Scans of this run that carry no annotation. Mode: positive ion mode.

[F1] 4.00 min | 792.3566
```
187.093: 8%
228.121: 7%
229.145: 100%
230.151: 12%
245.063: 7%
328.219: 7%
336.117: 6%
449.226: 6%
559.239: 10%
787.396: 7%
```

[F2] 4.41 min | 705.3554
```
150.039: 16%
157.048: 16%
205.956: 17%
214.080: 18%
215.129: 100%
216.135: 22%
328.218: 19%
386.221: 16%
426.197: 35%
542.282: 20%
```

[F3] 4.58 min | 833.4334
```
102.081: 17%
187.133: 23%
229.143: 100%
240.082: 16%
279.125: 23%
432.221: 17%
437.727: 16%
473.242: 21%
524.756: 16%
813.720: 17%
```

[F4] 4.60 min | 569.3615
```
120.066: 21%
129.088: 36%
201.112: 51%
229.109: 62%
229.144: 100%
230.109: 19%
328.220: 22%
470.250: 18%
471.248: 27%
555.346: 35%
```

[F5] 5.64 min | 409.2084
```
110.041: 14%
172.026: 100%
173.033: 21%
176.879: 12%
190.038: 69%
191.043: 22%
192.045: 12%
305.967: 13%
335.135: 30%
353.144: 14%
```

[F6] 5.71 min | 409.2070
```
122.043: 12%
172.025: 55%
190.038: 100%
192.039: 10%
286.144: 11%
294.354: 11%
335.134: 25%
336.121: 12%
351.186: 10%
353.144: 22%
```

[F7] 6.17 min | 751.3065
```
134.988: 9%
136.062: 12%
151.101: 8%
222.762: 10%
437.189: 100%
437.265: 9%
438.196: 40%
439.203: 9%
522.113: 8%
607.576: 9%
```

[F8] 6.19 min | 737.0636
```
161.913: 16%
184.060: 100%
199.098: 16%
249.148: 21%
277.143: 45%
279.149: 15%
369.196: 16%
386.167: 18%
437.195: 25%
734.577: 27%
```

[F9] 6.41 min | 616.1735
```
121.088: 6%
163.140: 6%
312.167: 6%
337.273: 12%
338.265: 6%
376.790: 6%
557.161: 25%
558.167: 11%
614.178: 9%
616.171: 100%
```

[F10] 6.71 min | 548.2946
```
106.034: 10%
120.953: 15%
167.969: 13%
184.061: 100%
187.139: 10%
207.988: 32%
339.287: 12%
363.282: 25%
364.279: 11%
376.279: 13%
```

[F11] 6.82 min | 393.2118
```
113.056: 13%
134.990: 13%
151.832: 13%
172.026: 88%
173.031: 20%
190.038: 100%
191.045: 23%
319.137: 34%
320.135: 15%
337.146: 19%
```

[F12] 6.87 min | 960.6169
```
104.087: 22%
339.285: 46%
438.297: 49%
480.305: 100%
481.308: 18%
482.314: 25%
502.282: 22%
522.349: 18%
524.268: 46%
526.272: 19%
```

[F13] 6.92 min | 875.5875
```
184.066: 14%
241.022: 14%
266.272: 19%
364.254: 13%
438.293: 100%
439.298: 25%
446.264: 13%
486.266: 16%
504.341: 29%
544.332: 19%
```

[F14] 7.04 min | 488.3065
```
98.967: 14%
120.954: 16%
145.983: 22%
176.979: 29%
314.269: 30%
363.280: 17%
364.291: 14%
443.247: 100%
444.257: 14%
445.256: 16%
```

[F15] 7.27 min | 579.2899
```
86.084: 11%
101.051: 11%
154.996: 15%
184.057: 10%
277.855: 13%
299.155: 11%
301.134: 100%
302.138: 36%
302.169: 15%
341.294: 15%
```

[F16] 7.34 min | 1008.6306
```
184.064: 13%
341.301: 20%
464.309: 23%
482.320: 100%
483.323: 23%
508.297: 13%
524.367: 29%
525.371: 19%
526.287: 50%
527.292: 13%
```

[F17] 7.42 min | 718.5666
```
184.062: 100%
185.064: 12%
186.061: 12%
267.095: 13%
295.108: 14%
381.039: 12%
469.902: 12%
487.310: 12%
577.513: 18%
718.577: 23%
```

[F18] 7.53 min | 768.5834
```
80.925: 10%
134.983: 10%
138.038: 9%
184.062: 100%
194.990: 12%
451.255: 9%
455.339: 11%
485.075: 9%
578.519: 16%
710.542: 10%
```

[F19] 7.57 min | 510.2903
```
124.922: 28%
167.966: 63%
176.057: 17%
182.970: 18%
184.059: 23%
367.315: 17%
449.236: 100%
450.244: 22%
468.241: 20%
510.288: 39%
```

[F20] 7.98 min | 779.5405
```
184.062: 32%
387.283: 10%
392.278: 6%
401.262: 100%
401.323: 7%
402.261: 25%
403.267: 7%
427.274: 8%
577.515: 7%
599.499: 8%
```

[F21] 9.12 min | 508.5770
```
168.075: 13%
247.942: 15%
256.286: 12%
271.061: 14%
286.834: 15%
313.274: 16%
359.200: 13%
393.322: 16%
506.346: 13%
508.577: 100%
```

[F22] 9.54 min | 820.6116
```
50.913: 14%
184.061: 100%
226.932: 16%
447.219: 13%
463.210: 20%
632.554: 21%
766.534: 13%
817.554: 17%
818.604: 15%
820.619: 18%
```

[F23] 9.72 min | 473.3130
```
249.057: 50%
305.124: 100%
306.130: 17%
361.189: 86%
362.191: 30%
363.182: 13%
417.248: 19%
459.336: 15%
471.316: 14%
471.351: 18%
```

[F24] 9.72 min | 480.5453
```
187.872: 8%
216.013: 8%
228.222: 7%
235.121: 7%
254.283: 9%
270.302: 8%
273.061: 8%
322.136: 7%
413.257: 7%
480.548: 100%
```

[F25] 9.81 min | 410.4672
```
80.930: 11%
90.957: 13%
107.029: 13%
109.092: 13%
184.879: 13%
186.205: 20%
215.143: 11%
227.115: 11%
284.264: 11%
410.467: 100%
```

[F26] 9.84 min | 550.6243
```
134.988: 15%
184.875: 15%
219.893: 15%
242.839: 13%
254.288: 14%
298.335: 17%
344.807: 15%
483.185: 13%
491.101: 14%
550.625: 100%
```

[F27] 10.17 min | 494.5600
```
93.045: 10%
135.992: 11%
151.023: 10%
184.903: 10%
190.010: 12%
242.832: 10%
251.019: 12%
270.305: 16%
400.148: 11%
494.566: 100%
```

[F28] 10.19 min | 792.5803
```
103.062: 19%
168.031: 19%
184.061: 100%
339.285: 44%
603.524: 20%
604.541: 23%
605.543: 47%
606.546: 25%
733.515: 27%
735.530: 20%
```

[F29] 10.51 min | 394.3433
```
57.964: 8%
108.027: 10%
134.082: 45%
158.955: 9%
184.878: 10%
213.101: 11%
319.128: 8%
322.243: 9%
323.241: 7%
394.342: 100%
```

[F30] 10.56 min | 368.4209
```
184.179: 11%
184.874: 11%
201.865: 11%
208.099: 11%
215.108: 11%
244.107: 13%
262.151: 12%
266.982: 12%
324.322: 16%
368.420: 100%
```

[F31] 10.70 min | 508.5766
```
133.070: 16%
136.977: 9%
162.988: 10%
176.059: 10%
215.061: 10%
241.041: 10%
254.280: 15%
270.302: 22%
283.162: 10%
508.577: 100%
```

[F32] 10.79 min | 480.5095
```
95.066: 10%
97.087: 11%
229.222: 10%
256.255: 29%
257.254: 16%
283.175: 10%
302.057: 12%
376.288: 12%
423.221: 11%
480.508: 100%
```

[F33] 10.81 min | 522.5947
```
75.968: 3%
124.073: 5%
169.020: 3%
204.052: 3%
270.307: 5%
272.927: 3%
289.135: 3%
381.320: 3%
461.234: 2%
522.595: 100%
```

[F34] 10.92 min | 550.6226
```
125.116: 10%
176.055: 10%
190.004: 13%
242.840: 10%
263.960: 9%
283.269: 9%
290.861: 11%
298.336: 10%
400.991: 11%
550.626: 100%
```

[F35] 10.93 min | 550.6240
```
47.900: 11%
104.986: 10%
135.103: 10%
171.992: 9%
205.144: 10%
216.909: 16%
233.022: 10%
252.154: 9%
282.273: 11%
550.627: 100%
```

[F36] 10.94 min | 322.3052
```
137.007: 9%
179.826: 13%
180.055: 9%
184.870: 9%
184.964: 9%
185.097: 10%
213.096: 12%
231.141: 9%
320.163: 21%
322.304: 100%
```

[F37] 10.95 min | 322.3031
```
48.949: 16%
97.037: 14%
98.044: 16%
103.990: 14%
107.043: 16%
107.064: 13%
111.071: 15%
229.033: 16%
241.103: 14%
322.305: 100%
```

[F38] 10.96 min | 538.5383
```
216.916: 13%
239.137: 14%
281.286: 30%
282.271: 53%
299.298: 72%
300.303: 15%
327.331: 14%
492.550: 28%
536.572: 100%
538.542: 20%
```

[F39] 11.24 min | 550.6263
```
80.925: 14%
129.972: 14%
162.986: 16%
218.910: 22%
254.287: 15%
258.901: 13%
282.264: 14%
354.885: 14%
514.093: 13%
550.624: 100%
```

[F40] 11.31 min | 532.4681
```
75.014: 54%
158.947: 49%
167.046: 85%
176.056: 53%
284.286: 69%
299.051: 76%
351.722: 51%
359.028: 60%
487.209: 49%
532.471: 100%
```

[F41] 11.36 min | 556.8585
```
87.024: 30%
158.950: 33%
206.893: 61%
216.913: 42%
226.944: 100%
252.865: 30%
296.893: 32%
374.159: 29%
407.783: 30%
421.885: 39%
```

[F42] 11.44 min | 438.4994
```
108.961: 11%
184.884: 10%
186.211: 11%
194.073: 11%
249.126: 10%
250.229: 12%
255.048: 9%
313.134: 10%
371.151: 28%
438.499: 100%
```

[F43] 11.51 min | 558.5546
```
134.997: 30%
206.880: 38%
216.914: 65%
218.916: 64%
226.941: 47%
279.006: 24%
420.893: 26%
443.201: 24%
556.372: 34%
558.555: 100%
```

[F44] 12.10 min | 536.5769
```
95.080: 15%
134.004: 25%
178.021: 15%
200.833: 15%
281.288: 20%
282.275: 36%
285.285: 17%
343.121: 15%
442.997: 15%
536.577: 100%
```

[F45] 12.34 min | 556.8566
```
90.960: 74%
126.013: 48%
158.951: 50%
215.126: 52%
216.913: 55%
226.942: 100%
271.272: 55%
291.187: 51%
298.244: 59%
302.109: 55%
```

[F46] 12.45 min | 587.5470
```
90.960: 16%
134.992: 14%
156.998: 14%
158.952: 19%
216.913: 23%
216.934: 15%
243.941: 15%
283.259: 15%
585.523: 18%
587.546: 100%
```

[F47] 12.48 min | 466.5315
```
133.077: 9%
134.987: 13%
162.983: 9%
178.094: 9%
237.100: 8%
256.245: 8%
270.302: 8%
298.344: 9%
396.461: 8%
466.530: 100%
```

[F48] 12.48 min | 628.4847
```
118.957: 21%
158.951: 23%
218.911: 39%
254.911: 20%
303.208: 18%
339.292: 18%
397.321: 20%
560.499: 100%
561.500: 72%
562.494: 24%
```

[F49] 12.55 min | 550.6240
```
80.928: 7%
176.054: 8%
190.010: 9%
204.117: 9%
242.834: 7%
313.313: 8%
322.354: 8%
348.112: 7%
481.265: 8%
550.626: 100%
```

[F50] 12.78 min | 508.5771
```
113.042: 15%
148.072: 19%
162.035: 16%
162.844: 22%
191.017: 15%
207.119: 14%
272.258: 18%
352.384: 16%
506.562: 20%
508.580: 100%
```

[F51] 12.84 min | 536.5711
```
176.026: 20%
190.012: 15%
216.803: 15%
216.912: 17%
264.260: 26%
265.260: 38%
282.271: 100%
283.274: 36%
299.296: 23%
536.571: 58%
```

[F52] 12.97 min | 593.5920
```
133.078: 17%
134.993: 26%
213.003: 15%
230.251: 16%
310.303: 100%
311.305: 34%
327.334: 30%
347.293: 15%
354.173: 15%
361.287: 16%
```

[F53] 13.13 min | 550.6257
```
82.924: 12%
87.024: 12%
90.959: 15%
134.986: 12%
198.849: 13%
216.916: 18%
223.071: 14%
226.946: 13%
297.322: 14%
550.628: 100%
```

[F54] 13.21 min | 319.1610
```
156.041: 9%
212.099: 13%
213.102: 35%
214.104: 16%
237.104: 16%
238.097: 11%
251.120: 11%
261.123: 12%
278.130: 20%
319.160: 100%
```

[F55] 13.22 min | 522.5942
```
134.992: 7%
158.952: 6%
176.065: 7%
184.058: 6%
184.877: 15%
218.910: 7%
252.900: 6%
275.122: 7%
388.209: 7%
522.595: 100%
```

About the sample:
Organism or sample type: Homo sapiens
Instrument: maXis
Method: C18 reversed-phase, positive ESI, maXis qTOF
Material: sputum
Title: Cross Sectional CF Sputum Samples
